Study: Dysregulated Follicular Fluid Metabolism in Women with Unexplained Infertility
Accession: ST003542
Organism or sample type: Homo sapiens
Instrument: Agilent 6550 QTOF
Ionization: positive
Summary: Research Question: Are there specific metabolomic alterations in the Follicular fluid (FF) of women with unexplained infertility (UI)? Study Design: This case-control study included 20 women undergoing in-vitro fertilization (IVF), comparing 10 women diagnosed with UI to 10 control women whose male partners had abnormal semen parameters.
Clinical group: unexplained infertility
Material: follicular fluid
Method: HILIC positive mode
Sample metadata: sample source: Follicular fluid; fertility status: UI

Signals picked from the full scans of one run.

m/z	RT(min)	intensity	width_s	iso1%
228.1816	0.32	1.4e3	26	-
264.1033	0.41	1.7e3	39	-
179.0570	0.41	1.5e3	35	-
510.2553	0.47	1.5e3	40	-
282.1528	0.47	1.5e3	26	-
341.2243	0.56	1.8e3	39	-
455.3319	0.56	1.5e3	35	-
261.0590	0.56	1.4e3	21	-
152.0555	0.76	2.2e3	39	-
682.5916	0.85	1.5e3	17	-
794.7158	0.99	9.3e3	18	-
593.4363	0.99	7.0e3	18	-
703.5002	1.03	9.6e3	12	-
571.4242	1.03	9.1e3	12	-
549.4070	1.03	8.9e3	10	-
424.3602	1.03	8.6e3	12	-
776.5657	1.03	7.1e3	12	-
747.5269	1.03	6.6e3	13	-
527.3949	1.03	5.6e3	12	-
616.4559	1.07	8.8e3	12	-
397.3046	1.07	8.2e3	10	-
520.5040	1.07	6.9e3	13	-
399.3206	1.07	5.3e3	19	-
128.0606	1.11	1.1e4	22	-
888.7911	1.11	9.8e3	27	53
630.6124	1.11	9.7e3	19	-
133.0836	1.11	7.5e3	11	-
632.6266	1.11	6.4e3	22	-
133.0986	1.11	5.4e3	15	-
894.6962	1.15	9.6e3	29	-
869.6944	1.15	6.0e3	22	-
863.7798	1.15	5.5e3	27	-
413.3005	1.15	4.8e3	27	-
851.5675	1.35	2.3e3	76	-
930.8387	1.39	1.1e4	23	-
820.5182	1.39	9.9e3	74	-
928.8226	1.39	9.0e3	21	-
219.1722	1.39	7.1e3	17	-
879.7090	1.39	6.8e3	33	-
825.6444	1.39	5.6e3	26	-
